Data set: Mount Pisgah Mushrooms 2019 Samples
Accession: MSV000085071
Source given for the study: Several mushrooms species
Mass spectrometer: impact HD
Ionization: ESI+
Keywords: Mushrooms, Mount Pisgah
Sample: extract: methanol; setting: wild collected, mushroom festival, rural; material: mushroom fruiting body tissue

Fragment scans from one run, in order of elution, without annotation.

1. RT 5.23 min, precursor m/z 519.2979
228.085(100%),138.030(63%),166.028(54%),256.082(48%),180.081(42%),184.048(39%),
202.052(37%),306.121(29%),324.133(23%),288.109(23%),120.054(22%),109.001(18%),
229.088(15%),421.339(12%)

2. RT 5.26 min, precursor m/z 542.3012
320.069(100%),302.057(88%),228.085(86%),421.340(60%),291.074(54%),461.118(48%),
278.056(43%),377.093(41%),256.081(39%),380.093(38%),138.030(37%),180.081(31%),
166.028(30%),260.044(28%)

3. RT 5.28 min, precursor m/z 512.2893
228.085(100%),138.030(37%),256.081(35%),166.028(30%),180.081(19%),229.088(17%),
109.001(15%),288.110(14%),184.040(13%),306.121(13%),202.052(12%),120.054(11%),
421.340(9%),127.013(9%)

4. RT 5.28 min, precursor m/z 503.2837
228.084(100%),138.030(43%),166.027(34%),256.082(29%),180.080(18%),229.088(16%),
109.000(15%),184.039(13%),288.110(13%),202.052(12%),120.055(10%),127.013(8%),
421.340(7%),257.085(7%)

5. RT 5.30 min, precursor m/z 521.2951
228.085(100%),138.030(50%),166.028(45%),256.081(42%),184.041(22%),288.110(19%),
202.052(19%),180.081(18%),306.121(16%),229.088(15%),109.001(14%),421.341(12%),
120.054(11%),160.038(9%)

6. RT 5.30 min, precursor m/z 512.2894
228.085(100%),256.081(37%),152.047(36%),180.081(27%),138.030(26%),166.028(24%),
180.043(23%),120.054(23%),306.121(20%),109.001(15%),288.109(14%),229.089(13%),
324.133(12%),230.084(11%)

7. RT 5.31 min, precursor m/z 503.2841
319.215(100%),351.243(90%),228.085(31%),352.247(26%),105.042(21%),320.220(18%),
122.071(15%),120.054(11%),180.080(11%),152.047(10%),256.082(9%),138.030(9%),
166.028(8%),306.120(7%)

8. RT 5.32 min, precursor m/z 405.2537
341.197(100%),342.201(22%),405.252(18%),373.224(17%),374.228(4%),343.207(4%),
225.024(4%),223.044(3%),358.201(2%)

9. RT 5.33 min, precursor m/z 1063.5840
306.121(100%),288.110(83%),256.082(77%),1063.582(70%),228.084(63%),324.133(51%),
419.323(32%),401.313(27%),180.081(22%),202.052(22%),166.028(22%),184.040(20%),
910.519(18%),289.114(18%)

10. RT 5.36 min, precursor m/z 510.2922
228.084(100%),152.047(68%),256.081(36%),180.045(28%),109.000(19%),216.068(18%),
198.057(18%),180.081(16%),229.088(15%),288.110(14%),120.055(12%),306.121(9%),
421.341(8%),153.050(6%)

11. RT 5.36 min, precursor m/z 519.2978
228.085(100%),152.047(58%),256.081(39%),180.045(25%),198.057(20%),216.068(18%),
180.081(18%),288.110(17%),229.089(17%),109.001(11%),120.054(10%),306.122(10%),
421.341(9%),184.052(8%)

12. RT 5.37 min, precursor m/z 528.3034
228.085(100%),152.047(71%),256.082(44%),180.045(31%),216.069(24%),198.057(23%),
288.110(20%),306.121(16%),229.088(15%),180.081(14%),109.001(12%),421.340(12%),
120.054(9%),127.013(8%)

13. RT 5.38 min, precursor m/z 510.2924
228.085(100%),138.031(53%),166.028(46%),256.082(40%),180.081(36%),120.054(21%),
109.001(19%),184.040(19%),306.121(18%),288.111(17%),324.132(17%),202.053(16%),
152.047(12%),229.088(11%)

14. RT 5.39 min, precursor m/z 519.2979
228.085(100%),184.052(65%),256.082(39%),138.031(28%),152.048(26%),166.028(24%),
288.108(21%),180.080(21%),109.001(15%),120.055(14%),229.089(13%),306.121(12%),
198.057(10%),180.047(10%)

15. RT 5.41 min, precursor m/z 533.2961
228.085(100%),138.030(45%),256.082(43%),166.028(40%),184.040(20%),180.081(18%),
288.110(17%),202.052(17%),229.089(14%),109.001(14%),306.121(14%),127.013(10%),
120.054(9%),421.340(9%)

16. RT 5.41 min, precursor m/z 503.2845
228.085(100%),138.030(39%),256.081(29%),166.028(28%),109.001(18%),229.088(17%),
184.041(17%),202.051(15%),180.080(13%),120.055(11%),306.121(9%),127.013(9%),
288.111(8%),421.340(7%)

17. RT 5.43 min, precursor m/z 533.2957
228.085(100%),256.081(38%),166.028(38%),138.030(36%),180.081(16%),229.087(16%),
288.110(16%),184.041(16%),109.001(15%),202.052(14%),306.121(14%),421.340(10%),
120.054(9%),257.084(8%)

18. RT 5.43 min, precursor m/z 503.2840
228.085(100%),256.082(28%),138.030(23%),229.087(18%),166.029(18%),109.001(14%),
288.109(13%),180.081(11%),306.121(10%),127.013(10%),120.054(9%),421.344(9%),
185.021(7%),324.132(6%)

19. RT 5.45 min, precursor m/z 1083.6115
306.121(100%),288.110(87%),256.082(68%),228.085(54%),324.133(35%),421.341(24%),
894.523(23%),202.052(21%),912.532(18%),622.410(18%),307.125(18%),166.028(17%),
403.329(17%),289.113(16%)

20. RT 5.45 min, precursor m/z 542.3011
228.085(100%),138.031(55%),256.081(45%),166.028(43%),288.110(25%),184.040(23%),
202.052(20%),229.088(19%),306.121(16%),109.001(16%),180.081(14%),127.012(12%),
421.340(11%),120.055(10%)

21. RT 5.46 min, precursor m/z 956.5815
324.133(100%),306.122(40%),180.081(30%),256.082(26%),228.085(23%),288.110(21%),
325.135(17%),264.108(11%),120.055(8%),307.125(8%),292.105(6%),246.096(6%),
206.063(5%),421.339(5%)

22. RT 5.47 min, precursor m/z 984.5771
228.085(100%),256.082(92%),306.121(88%),288.110(82%),421.340(40%),324.133(31%),
274.093(26%),292.105(24%),403.329(24%),583.399(22%),180.082(19%),307.125(16%),
264.108(16%),229.089(14%)

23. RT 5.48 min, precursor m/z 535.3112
228.085(100%),152.047(94%),180.045(58%),256.081(57%),180.081(54%),230.086(42%),
324.133(35%),306.120(29%),120.054(27%),288.109(23%),212.073(20%),264.108(18%),
229.087(17%),246.098(17%)

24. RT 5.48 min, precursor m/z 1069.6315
324.134(100%),306.121(74%),230.087(46%),256.082(34%),288.109(31%),650.442(30%),
180.045(27%),180.082(27%),212.074(25%),152.047(24%),870.517(21%),228.085(18%),
421.344(16%),325.137(16%)

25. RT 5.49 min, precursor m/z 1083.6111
306.121(100%),288.109(76%),256.082(58%),228.085(46%),324.132(34%),421.340(20%),
894.523(20%),202.052(17%),307.126(17%),403.330(16%),912.531(16%),895.524(15%),
184.041(15%),289.113(14%)

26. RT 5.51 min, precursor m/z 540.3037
228.085(100%),152.047(60%),256.081(39%),180.045(27%),198.057(23%),216.068(22%),
288.108(18%),229.089(17%),180.081(16%),306.121(14%),109.000(12%),127.012(11%),
421.339(9%),120.055(8%)

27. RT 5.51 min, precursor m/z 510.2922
228.085(100%),152.047(60%),256.081(32%),109.001(18%),180.044(16%),288.109(14%),
229.088(14%),180.081(13%),198.058(12%),120.054(12%),216.067(12%),306.120(8%),
138.030(6%),153.050(6%)

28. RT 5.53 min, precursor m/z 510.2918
228.085(100%),152.047(58%),256.081(27%),180.044(22%),109.001(19%),180.081(15%),
229.091(15%),120.054(13%),138.029(13%),166.028(13%),246.097(12%),288.111(11%),
198.056(11%),216.066(11%)

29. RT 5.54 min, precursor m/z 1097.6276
306.121(100%),288.110(93%),256.081(72%),228.085(64%),216.069(37%),894.522(28%),
324.133(26%),912.532(25%),198.057(25%),152.048(22%),403.329(21%),421.339(20%),
180.045(19%),636.427(19%)

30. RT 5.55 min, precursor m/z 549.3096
228.085(100%),152.047(74%),256.081(48%),180.045(33%),198.057(28%),216.068(27%),
288.110(24%),229.089(19%),306.120(18%),180.081(18%),109.001(13%),127.013(11%),
421.340(11%),120.054(8%)
